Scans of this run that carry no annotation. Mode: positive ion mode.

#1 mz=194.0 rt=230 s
	63.3 (551)
	63.8 (122)
	67.5 (388)
	116.9 (377)
	121.0 (265)
	134.9 (1000)
	137.6 (245)
	145.9 (531)
	152.9 (357)
	157.0 (408)
	175.0 (204)
	176.9 (296)

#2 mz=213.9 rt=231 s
	58.4 (266)
	89.0 (370)
	91.3 (383)
	95.1 (149)
	98.0 (1000)
	105.0 (273)
	107.0 (643)
	107.5 (357)
	116.2 (240)
	116.5 (364)
	116.5 (182)
	125.0 (331)
	126.4 (117)
	134.0 (591)
	135.0 (325)
	136.0 (123)
	137.0 (364)
	139.0 (247)
	143.0 (351)
	143.5 (351)
	144.0 (422)
	151.8 (208)
	151.9 (208)
	155.0 (234)
	157.0 (370)
	159.0 (169)
	162.9 (331)
	164.0 (266)
	167.0 (234)
	175.0 (214)
	184.3 (117)
	185.0 (130)
	185.1 (130)
	185.4 (325)
	194.4 (370)
	202.0 (442)

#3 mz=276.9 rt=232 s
	90.5 (230)
	100.5 (142)
	116.9 (138)
	116.9 (165)
	124.9 (146)
	134.9 (264)
	141.9 (199)
	153.0 (172)
	158.9 (157)
	169.9 (138)
	172.9 (126)
	174.9 (138)
	179.0 (153)
	190.9 (222)
	194.9 (172)
	198.9 (283)
	199.0 (169)
	200.9 (161)
	202.9 (180)
	206.9 (146)
	212.9 (119)
	215.4 (176)
	216.9 (149)
	216.9 (103)
	217.0 (215)
	217.9 (153)
	224.9 (134)
	230.9 (157)
	234.9 (1000)
	236.0 (241)
	236.9 (176)
	237.9 (153)
	246.9 (123)
	248.0 (172)
	253.0 (188)
	264.9 (119)

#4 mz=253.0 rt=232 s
	66.5 (154)
	87.0 (154)
	109.3 (200)
	121.0 (250)
	121.0 (158)
	133.9 (188)
	135.5 (262)
	139.0 (183)
	143.2 (196)
	146.0 (183)
	167.9 (350)
	168.9 (379)
	169.9 (188)
	177.5 (238)
	180.9 (192)
	180.9 (246)
	183.9 (171)
	186.0 (350)
	186.9 (213)
	191.9 (183)
	198.9 (833)
	199.4 (171)
	201.9 (158)
	204.4 (225)
	204.9 (154)
	208.4 (221)
	215.0 (208)
	216.9 (600)
	217.0 (221)
	218.9 (321)
	222.6 (162)
	234.9 (1000)
	237.8 (154)
	242.9 (175)
	249.4 (175)
	253.0 (262)

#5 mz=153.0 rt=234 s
	116.9 (474)
	134.9 (1000)

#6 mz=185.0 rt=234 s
	54.1 (199)
	75.3 (367)
	78.5 (307)
	98.0 (632)
	98.0 (247)
	98.5 (253)
	100.0 (229)
	100.9 (271)
	116.0 (518)
	116.5 (374)
	116.9 (343)
	120.9 (307)
	124.2 (205)
	124.9 (235)
	125.0 (1000)
	125.5 (295)
	126.0 (295)
	126.5 (319)
	134.0 (603)
	134.5 (385)
	134.9 (283)
	139.0 (319)
	143.0 (590)
	144.0 (343)
	148.5 (325)
	153.0 (295)
	155.0 (476)
	157.0 (229)
	157.0 (289)
	160.9 (325)
	165.5 (271)
	165.6 (175)
	169.0 (295)
	170.0 (205)
	171.0 (235)
	175.0 (506)

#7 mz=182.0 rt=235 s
	61.8 (379)
	98.0 (663)
	105.2 (200)
	107.0 (484)
	114.0 (579)
	116.0 (610)
	116.9 (537)
	116.9 (537)
	125.0 (642)
	125.5 (474)
	134.0 (495)
	134.9 (1000)
	139.0 (453)
	142.9 (421)
	143.0 (642)
	144.5 (126)
	145.3 (326)
	157.0 (389)
	157.0 (147)
	164.0 (463)
	175.0 (326)

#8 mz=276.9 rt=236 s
	59.6 (192)
	106.4 (124)
	114.2 (140)
	121.9 (192)
	134.9 (204)
	135.5 (132)
	168.9 (140)
	168.9 (132)
	175.0 (184)
	180.9 (252)
	180.9 (160)
	183.9 (160)
	185.9 (80)
	186.9 (60)
	194.9 (132)
	195.9 (196)
	198.9 (568)
	199.0 (44)
	200.9 (120)
	209.9 (116)
	216.9 (636)
	217.2 (44)
	217.4 (88)
	217.9 (220)
	229.9 (244)
	234.9 (1000)
	235.7 (44)
	236.0 (184)
	236.9 (212)
	247.6 (176)
	248.8 (120)
	253.0 (192)
	254.9 (176)
	262.4 (188)
	269.9 (220)
	272.9 (164)

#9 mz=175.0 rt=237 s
	55.1 (333)
	59.0 (235)
	89.0 (327)
	98.0 (261)
	98.1 (320)
	116.0 (353)
	122.9 (235)
	134.0 (641)
	134.9 (549)
	139.0 (366)
	140.1 (359)
	141.0 (248)
	153.0 (366)
	157.0 (1000)
	158.0 (163)
	167.0 (209)
	171.0 (281)
	175.0 (797)

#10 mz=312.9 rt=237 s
	47.7 (125)
	76.1 (128)
	91.6 (159)
	153.0 (189)
	198.7 (139)
	205.6 (169)
	206.4 (169)
	215.7 (118)
	215.9 (122)
	225.9 (155)
	236.9 (149)
	240.9 (152)
	241.9 (122)
	249.4 (122)
	249.9 (125)
	253.9 (155)
	258.9 (287)
	260.9 (115)
	260.9 (149)
	261.9 (142)
	264.9 (122)
	266.4 (226)
	266.9 (166)
	269.9 (196)
	270.4 (155)
	272.9 (139)
	276.9 (1000)
	278.9 (125)
	279.9 (118)
	283.9 (182)
	294.9 (267)
	295.9 (149)
	296.6 (145)
	296.9 (135)
	299.9 (139)
	300.9 (203)

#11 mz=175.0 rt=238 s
	46.5 (401)
	72.8 (380)
	78.2 (263)
	97.2 (66)
	103.2 (285)
	107.0 (307)
	108.5 (394)
	109.7 (58)
	116.0 (350)
	116.5 (358)
	116.9 (277)
	118.9 (182)
	121.0 (204)
	125.0 (226)
	128.1 (124)
	128.2 (95)
	130.0 (416)
	133.0 (445)
	134.2 (80)
	134.9 (219)
	139.0 (985)
	139.0 (285)
	143.0 (474)
	153.0 (241)
	157.0 (380)
	159.0 (263)
	175.0 (1000)

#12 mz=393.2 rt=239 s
	126.7 (215)
	140.1 (338)
	149.0 (277)
	171.1 (408)
	179.9 (223)
	239.9 (354)
	244.3 (338)
	275.9 (315)
	276.9 (323)
	285.2 (331)
	286.9 (208)
	291.5 (254)
	292.9 (454)
	294.9 (138)
	295.5 (254)
	302.6 (185)
	316.8 (346)
	318.9 (154)
	327.9 (354)
	331.9 (315)
	332.8 (269)
	332.9 (308)
	336.9 (492)
	338.9 (185)
	340.9 (308)
	350.9 (208)
	354.9 (631)
	354.9 (523)
	359.9 (477)
	362.4 (400)
	366.9 (277)
	368.9 (254)
	370.9 (331)
	377.4 (169)
	377.9 (292)
	393.2 (1000)

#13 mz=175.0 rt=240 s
	45.5 (79)
	74.1 (206)
	83.3 (214)
	89.5 (198)
	92.1 (143)
	106.1 (222)
	107.1 (63)
	107.5 (171)
	116.0 (242)
	125.0 (262)
	127.0 (131)
	127.4 (194)
	129.9 (190)
	134.0 (234)
	134.5 (210)
	134.9 (194)
	139.0 (353)
	139.9 (135)
	141.0 (194)
	142.9 (52)
	143.2 (60)
	144.1 (87)
	148.3 (222)
	157.0 (540)
	164.0 (56)
	175.0 (1000)

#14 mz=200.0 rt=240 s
	49.5 (184)
	50.0 (295)
	52.2 (164)
	98.0 (227)
	102.0 (126)
	106.3 (169)
	107.9 (159)
	116.9 (208)
	121.0 (275)
	122.9 (454)
	123.0 (251)
	124.0 (179)
	127.0 (285)
	134.5 (155)
	135.9 (232)
	139.0 (526)
	140.0 (227)
	141.0 (343)
	142.0 (130)
	144.9 (242)
	153.0 (256)
	157.0 (1000)
	158.0 (193)
	159.0 (778)
	160.0 (121)
	161.0 (135)
	161.7 (324)
	164.9 (164)
	165.2 (159)
	175.0 (444)
	176.0 (208)
	177.0 (522)
	181.0 (227)
	186.9 (179)
	193.0 (184)
	195.0 (188)

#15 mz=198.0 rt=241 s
	55.1 (176)
	57.3 (172)
	61.1 (168)
	64.0 (160)
	73.4 (188)
	76.4 (156)
	80.9 (176)
	81.5 (258)
	89.2 (180)
	99.2 (180)
	107.0 (205)
	111.4 (168)
	114.0 (160)
	116.9 (225)
	120.6 (164)
	121.0 (733)
	122.1 (201)
	122.9 (160)
	124.0 (225)
	134.9 (287)
	135.7 (184)
	137.0 (188)
	139.0 (1000)
	139.0 (217)
	140.0 (229)
	141.0 (447)
	149.9 (217)
	152.9 (266)
	157.0 (942)
	158.0 (193)
	159.0 (471)
	161.1 (201)
	175.0 (799)
	176.0 (291)
	176.5 (168)
	195.0 (369)

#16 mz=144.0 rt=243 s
	53.9 (252)
	77.6 (430)
	89.3 (346)
	98.1 (505)
	116.0 (430)
	116.9 (1000)
	122.0 (383)
	134.9 (252)
	135.9 (299)
	138.9 (262)

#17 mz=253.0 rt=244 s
	54.7 (197)
	61.6 (249)
	64.8 (249)
	72.7 (176)
	95.0 (193)
	107.2 (232)
	112.9 (167)
	118.5 (258)
	140.9 (180)
	149.0 (189)
	150.9 (163)
	157.0 (236)
	164.9 (227)
	168.9 (236)
	175.0 (189)
	175.0 (167)
	176.9 (215)
	176.9 (185)
	180.9 (631)
	181.2 (185)
	182.9 (189)
	184.9 (219)
	198.9 (1000)
	200.9 (219)
	203.9 (227)
	203.9 (197)
	208.1 (266)
	216.9 (468)
	224.0 (206)
	230.9 (206)
	234.9 (609)
	235.9 (227)
	236.9 (215)
	236.9 (210)
	250.9 (197)
	253.0 (292)

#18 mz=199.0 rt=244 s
	53.5 (198)
	53.8 (163)
	67.6 (223)
	93.4 (152)
	102.0 (152)
	105.2 (156)
	107.9 (205)
	108.4 (191)
	114.1 (152)
	115.8 (184)
	116.9 (300)
	121.0 (569)
	123.0 (604)
	125.0 (173)
	126.9 (180)
	133.5 (159)
	134.9 (293)
	136.0 (216)
	138.1 (163)
	139.0 (657)
	140.0 (159)
	141.0 (629)
	147.1 (152)
	151.0 (212)
	153.0 (269)
	157.0 (565)
	158.0 (286)
	159.0 (1000)
	169.0 (184)
	175.0 (965)
	175.0 (230)
	176.0 (184)
	177.0 (767)
	177.0 (187)
	193.0 (247)
	195.0 (205)

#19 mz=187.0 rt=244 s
	87.6 (335)
	95.7 (289)
	96.3 (356)
	98.0 (564)
	98.0 (322)
	99.5 (322)
	99.8 (34)
	116.1 (335)
	117.0 (114)
	119.9 (262)
	121.0 (269)
	121.4 (349)
	123.0 (235)
	125.0 (262)
	125.5 (483)
	125.9 (403)
	126.0 (356)
	127.0 (383)
	132.9 (289)
	134.0 (1000)
	134.5 (376)
	135.0 (356)
	135.4 (403)
	139.0 (221)
	142.0 (208)
	142.9 (228)
	145.0 (282)
	155.0 (295)
	157.0 (235)
	159.0 (235)
	165.5 (235)
	172.4 (121)
	175.0 (624)
	177.0 (376)
	182.9 (188)
	185.0 (181)

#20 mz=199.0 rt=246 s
	56.0 (237)
	67.4 (204)
	78.3 (172)
	88.0 (157)
	88.3 (168)
	104.5 (201)
	116.9 (522)
	118.0 (179)
	120.9 (693)
	122.9 (551)
	123.0 (153)
	125.0 (157)
	127.6 (190)
	134.9 (161)
	139.0 (478)
	140.0 (328)
	141.0 (285)
	143.0 (150)
	144.1 (182)
	148.2 (164)
	149.0 (172)
	151.0 (193)
	152.9 (186)
	157.0 (799)
	158.0 (164)
	159.0 (767)
	173.0 (172)
	174.1 (153)
	174.9 (172)
	175.0 (1000)
	177.0 (507)
	178.9 (241)
	178.9 (164)
	193.0 (172)
	194.9 (161)
	195.0 (274)

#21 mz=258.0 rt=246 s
	54.6 (481)
	80.8 (298)
	98.0 (461)
	98.6 (394)
	107.0 (154)
	123.0 (404)
	136.7 (414)
	141.9 (442)
	160.9 (740)
	166.0 (135)
	175.0 (461)
	175.1 (260)
	178.2 (260)
	186.0 (327)
	190.4 (510)
	198.9 (375)
	198.9 (385)
	200.9 (865)
	201.9 (385)
	208.9 (394)
	212.9 (385)
	216.9 (1000)
	219.4 (144)
	230.9 (375)
	232.9 (423)
	233.0 (365)
	234.9 (442)
	235.0 (461)
	236.0 (490)
	236.1 (308)
	236.9 (750)
	248.9 (346)
	250.9 (289)
	253.0 (490)
	254.9 (654)

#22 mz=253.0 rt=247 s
	50.3 (207)
	58.6 (195)
	70.4 (172)
	73.9 (180)
	76.6 (168)
	103.4 (207)
	105.0 (176)
	121.0 (211)
	124.4 (219)
	139.5 (164)
	157.0 (211)
	169.0 (184)
	175.5 (211)
	180.9 (199)
	186.8 (219)
	198.3 (234)
	198.9 (1000)
	199.9 (164)
	201.0 (219)
	201.9 (172)
	202.9 (168)
	203.4 (176)
	203.9 (188)
	203.9 (215)
	205.4 (176)
	208.9 (309)
	216.9 (586)
	219.9 (262)
	221.9 (246)
	233.8 (176)
	234.9 (930)
	236.9 (164)
	237.0 (188)
	237.0 (227)
	249.4 (176)
	253.0 (277)

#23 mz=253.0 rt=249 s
	45.6 (290)
	57.9 (224)
	91.7 (150)
	103.6 (224)
	111.3 (206)
	114.3 (178)
	116.9 (276)
	135.9 (243)
	137.1 (154)
	152.9 (201)
	159.0 (178)
	175.0 (243)
	180.9 (327)
	180.9 (224)
	181.9 (229)
	185.9 (276)
	194.9 (215)
	198.9 (636)
	199.0 (187)
	200.9 (210)
	200.9 (206)
	201.6 (182)
	201.9 (360)
	207.3 (196)
	212.9 (323)
	213.9 (201)
	216.9 (645)
	217.9 (206)
	218.9 (196)
	219.9 (201)
	223.9 (210)
	231.4 (196)
	234.9 (1000)
	235.9 (416)
	236.9 (580)
	253.0 (178)

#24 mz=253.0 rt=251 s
	56.0 (122)
	87.8 (168)
	89.5 (189)
	103.1 (109)
	121.0 (164)
	132.2 (126)
	135.0 (130)
	140.0 (281)
	147.5 (181)
	152.9 (126)
	155.9 (118)
	164.0 (231)
	175.0 (202)
	177.2 (130)
	179.1 (202)
	180.9 (156)
	183.9 (181)
	194.9 (185)
	198.9 (1000)
	199.9 (126)
	208.9 (160)
	209.0 (143)
	209.9 (164)
	213.9 (240)
	216.9 (479)
	217.1 (113)
	217.9 (172)
	218.9 (151)
	223.9 (126)
	230.9 (227)
	235.0 (945)
	237.0 (172)
	242.3 (181)
	248.9 (252)
	250.9 (202)
	253.0 (424)

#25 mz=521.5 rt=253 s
	183.1 (462)
	200.1 (387)
	201.1 (258)
	203.2 (333)
	236.6 (333)
	268.0 (462)
	292.5 (570)
	297.2 (151)
	321.5 (258)
	321.9 (505)
	336.7 (118)
	339.5 (441)
	350.8 (1000)
	366.8 (419)
	378.2 (97)
	391.9 (462)
	398.3 (817)
	414.9 (237)
	427.8 (409)
	429.8 (344)
	441.8 (527)
	452.0 (495)
	453.9 (226)
	455.8 (602)
	457.8 (774)
	461.8 (237)
	464.3 (441)
	476.8 (333)
	484.2 (365)
	509.8 (591)

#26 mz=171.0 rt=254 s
	56.8 (526)
	91.0 (155)
	95.0 (464)
	98.0 (1000)
	111.0 (227)
	121.0 (371)
	125.0 (557)
	134.9 (361)
	135.4 (144)
	136.4 (175)
	153.0 (485)
	171.0 (392)

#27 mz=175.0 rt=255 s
	54.6 (389)
	65.5 (489)
	73.1 (56)
	98.0 (711)
	98.0 (700)
	107.2 (89)
	120.9 (189)
	134.9 (322)
	135.0 (144)
	136.9 (322)
	138.3 (633)
	139.0 (322)
	139.0 (456)
	140.0 (500)
	151.0 (711)
	152.9 (400)
	157.0 (467)
	159.0 (422)
	160.8 (300)
	162.0 (522)
	168.9 (411)
	171.0 (611)
	173.1 (522)
	175.0 (1000)

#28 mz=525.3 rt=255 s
	117.0 (474)
	159.0 (649)
	205.3 (144)
	236.9 (567)
	319.0 (351)
	326.8 (206)
	341.9 (732)
	345.8 (392)
	347.8 (474)
	373.8 (278)
	381.8 (516)
	389.8 (567)
	391.1 (299)
	392.8 (309)
	393.1 (247)
	396.3 (103)
	397.1 (93)
	411.9 (237)
	414.9 (381)
	426.8 (495)
	430.9 (124)
	435.8 (433)
	437.2 (402)
	456.8 (660)
	458.8 (52)
	460.8 (299)
	461.8 (299)
	478.4 (124)
	488.9 (423)
	503.0 (371)
	506.8 (309)
	509.9 (258)
	524.9 (165)
	525.3 (1000)
	525.4 (381)

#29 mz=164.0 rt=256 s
	84.1 (352)
	87.0 (615)
	89.0 (637)
	97.9 (264)
	98.0 (187)
	98.0 (121)
	99.0 (527)
	100.0 (703)
	108.8 (198)
	116.0 (637)
	116.9 (472)
	121.0 (517)
	125.0 (1000)
	125.5 (659)
	125.5 (220)
	126.0 (583)
	128.9 (330)
	133.0 (461)
	134.0 (539)
	134.9 (505)
	138.9 (428)
	143.0 (527)
	144.8 (286)
	146.0 (703)
	155.0 (626)

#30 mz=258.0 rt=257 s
	50.1 (412)
	61.8 (423)
	65.4 (381)
	81.1 (526)
	104.7 (454)
	113.4 (464)
	116.9 (412)
	133.3 (258)
	137.1 (505)
	138.9 (392)
	143.0 (526)
	151.5 (381)
	168.9 (412)
	176.6 (485)
	176.9 (423)
	182.9 (433)
	183.0 (299)
	198.9 (1000)
	199.3 (175)
	200.9 (340)
	208.9 (155)
	209.2 (227)
	210.9 (495)
	214.9 (392)
	216.9 (443)
	216.9 (309)
	217.9 (660)
	218.9 (381)
	231.0 (443)
	235.0 (567)
	236.9 (340)
	237.7 (175)
	239.0 (454)
	246.9 (433)
	252.9 (371)
	255.0 (340)

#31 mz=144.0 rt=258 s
	98.0 (527)
	134.4 (376)
	134.9 (419)
	138.9 (1000)

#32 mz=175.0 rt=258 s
	80.5 (160)
	88.0 (287)
	88.6 (313)
	107.0 (340)
	107.0 (207)
	108.0 (333)
	116.9 (207)
	119.0 (227)
	120.8 (240)
	125.0 (360)
	131.6 (240)
	134.0 (127)
	139.0 (360)
	143.0 (347)
	144.0 (313)
	145.9 (200)
	149.0 (380)
	149.8 (107)
	157.0 (914)
	159.0 (327)
	159.2 (180)
	173.1 (287)
	175.0 (1000)

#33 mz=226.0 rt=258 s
	59.9 (236)
	61.4 (333)
	62.7 (167)
	77.6 (292)
	79.2 (271)
	94.6 (312)
	99.5 (146)
	102.0 (299)
	105.0 (347)
	111.1 (403)
	116.6 (118)
	121.0 (264)
	123.0 (306)
	123.0 (146)
	139.0 (1000)
	140.0 (271)
	155.9 (389)
	156.2 (125)
	156.6 (257)
	157.0 (625)
	158.0 (326)
	161.9 (132)
	162.9 (354)
	167.0 (319)
	168.9 (257)
	175.0 (292)
	176.0 (361)
	185.0 (368)
	186.0 (236)
	186.5 (326)
	200.9 (292)
	203.9 (250)
	219.9 (139)

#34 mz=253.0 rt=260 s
	73.7 (232)
	86.6 (205)
	108.6 (226)
	122.6 (263)
	139.0 (253)
	150.9 (268)
	158.9 (216)
	164.9 (290)
	165.9 (226)
	178.9 (263)
	180.4 (221)
	181.0 (305)
	182.9 (290)
	183.9 (216)
	185.0 (316)
	186.4 (232)
	189.9 (253)
	191.9 (290)
	194.4 (279)
	194.9 (268)
	198.9 (653)
	199.9 (232)
	200.9 (216)
	202.1 (237)
	203.0 (211)
	216.9 (626)
	223.9 (374)
	229.1 (316)
	230.9 (232)
	235.0 (1000)
	235.0 (226)
	236.0 (547)
	236.9 (226)
	238.9 (237)
	248.9 (290)
	253.0 (274)

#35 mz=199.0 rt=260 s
	47.4 (285)
	53.7 (267)
	54.3 (327)
	55.8 (218)
	66.0 (230)
	66.7 (249)
	70.4 (352)
	84.0 (285)
	88.2 (224)
	91.9 (206)
	107.1 (285)
	116.9 (303)
	117.0 (376)
	120.9 (206)
	121.0 (345)
	122.9 (455)
	123.4 (358)
	124.5 (339)
	134.9 (370)
	139.0 (394)
	140.1 (212)
	141.0 (588)
	142.5 (333)
	150.8 (279)
	151.0 (255)
	154.0 (285)
	156.5 (339)
	157.0 (1000)
	158.0 (212)
	159.0 (303)
	161.0 (260)
	171.0 (249)
	174.9 (285)
	175.0 (612)
	176.0 (533)
	177.0 (388)

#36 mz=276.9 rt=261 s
	80.1 (504)
	82.4 (459)
	91.3 (321)
	116.9 (312)
	134.9 (404)
	141.0 (504)
	153.0 (358)
	163.2 (312)
	171.0 (376)
	175.0 (330)
	177.4 (312)
	177.8 (312)
	180.9 (688)
	185.9 (404)
	191.9 (422)
	193.9 (339)
	194.9 (835)
	198.9 (780)
	202.5 (330)
	202.9 (440)
	205.4 (440)
	208.9 (449)
	212.9 (440)
	216.9 (908)
	217.9 (422)
	222.0 (449)
	230.9 (349)
	234.0 (367)
	234.9 (1000)
	236.0 (642)
	236.9 (431)
	239.9 (385)
	243.9 (413)
	253.0 (743)
	254.0 (404)
	266.9 (376)

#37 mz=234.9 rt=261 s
	62.9 (268)
	80.8 (244)
	86.6 (317)
	86.8 (256)
	110.9 (299)
	122.6 (281)
	125.0 (183)
	126.9 (177)
	127.0 (159)
	127.4 (122)
	132.3 (287)
	139.0 (219)
	144.8 (311)
	151.0 (244)
	157.0 (219)
	161.9 (378)
	164.5 (232)
	175.0 (311)
	178.9 (232)
	181.9 (256)
	182.9 (329)
	182.9 (219)
	186.6 (98)
	190.6 (311)
	198.9 (494)
	200.9 (323)
	201.4 (329)
	212.2 (281)
	212.9 (256)
	214.9 (232)
	216.9 (232)
	218.9 (287)
	222.1 (317)
	233.0 (256)
	234.9 (1000)
	235.0 (226)

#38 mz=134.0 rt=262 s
	46.4 (352)
	107.0 (1000)
	113.7 (926)
	116.9 (574)
	121.1 (444)
	134.0 (833)

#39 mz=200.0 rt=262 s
	79.0 (321)
	87.8 (210)
	109.4 (278)
	113.0 (222)
	113.2 (136)
	114.0 (210)
	116.9 (179)
	121.0 (395)
	130.1 (321)
	134.9 (259)
	139.0 (481)
	139.9 (290)
	141.0 (321)
	142.0 (278)
	142.6 (80)
	143.0 (198)
	151.0 (148)
	157.0 (519)
	157.2 (80)
	158.0 (543)
	159.0 (556)
	165.1 (315)
	165.5 (426)
	175.0 (1000)
	176.0 (74)
	177.0 (204)
	177.4 (185)
	193.0 (358)
	193.0 (228)
	195.0 (358)
	196.0 (210)

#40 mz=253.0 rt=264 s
	59.0 (195)
	64.3 (203)
	72.5 (186)
	73.7 (186)
	73.7 (156)
	73.8 (216)
	78.9 (203)
	95.8 (190)
	140.9 (190)
	145.9 (212)
	149.7 (225)
	156.0 (229)
	158.4 (242)
	167.9 (169)
	169.0 (195)
	175.0 (199)
	176.9 (242)
	180.9 (268)
	184.0 (255)
	185.9 (216)
	194.9 (225)
	198.9 (450)
	199.0 (229)
	210.3 (190)
	210.9 (203)
	216.0 (173)
	216.9 (675)
	218.9 (221)
	218.9 (177)
	219.2 (190)
	222.4 (190)
	229.6 (186)
	234.9 (1000)
	235.9 (221)
	240.9 (186)
	253.0 (299)

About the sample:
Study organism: Actinomyces
Acquired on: maXis
Project: ICBG Stuffs Upload
